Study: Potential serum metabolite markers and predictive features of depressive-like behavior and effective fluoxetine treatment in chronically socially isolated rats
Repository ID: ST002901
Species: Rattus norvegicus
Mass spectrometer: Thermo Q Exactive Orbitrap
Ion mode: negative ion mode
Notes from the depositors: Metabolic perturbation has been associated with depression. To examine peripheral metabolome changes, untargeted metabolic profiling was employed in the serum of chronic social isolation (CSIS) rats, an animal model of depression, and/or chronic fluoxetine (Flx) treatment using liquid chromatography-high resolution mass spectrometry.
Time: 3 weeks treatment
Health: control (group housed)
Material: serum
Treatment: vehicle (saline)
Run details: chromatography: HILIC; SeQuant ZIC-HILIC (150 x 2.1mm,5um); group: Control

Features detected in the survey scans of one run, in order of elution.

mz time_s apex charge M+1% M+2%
496.994 594 6.6e4 - - -
250.977 598 6.2e5 - - -
135.896 598 6.0e5 - - -
328.484 598 5.9e5 - - -
246.983 598 5.4e5 - - -
164.840 598 5.1e5 - - -
74.940 598 4.3e5 - - -
106.924 598 4.1e5 - - -
108.921 598 3.9e5 - - -
199.971 598 3.9e5 - - -
331.480 598 3.4e5 - - -
349.002 598 3.3e5 - - -
127.945 598 2.8e5 - - -
91.967 598 2.1e5 - - -
173.998 598 2.0e5 - - -
384.483 598 2.0e5 - - -
219.846 598 1.6e5 - - -
168.833 598 1.4e5 - - -
110.918 598 1.3e5 - - -
159.846 598 1.2e5 - - -
275.481 598 1.1e5 - - -
567.997 598 8.6e4 - - -
178.951 598 8.0e4 - - -
732.001 598 7.4e4 - - -
593.500 598 6.9e4 - - -
678.332 598 6.6e4 - - -
178.065 601 5.3e5 - - -
82.955 601 5.0e5 - - -
116.930 601 4.9e5 - - -
172.843 601 2.4e5 - - -
162.835 601 2.2e5 - - -
170.834 601 2.1e5 - - -
157.864 601 2.0e5 - - -
125.002 601 1.9e5 - - -
168.837 601 1.8e5 - - -
199.020 601 1.4e5 - - -
146.968 601 1.3e5 - - -
84.991 601 1.1e5 - - -
178.052 601 1.0e5 - - -
172.831 601 1.0e5 - - -
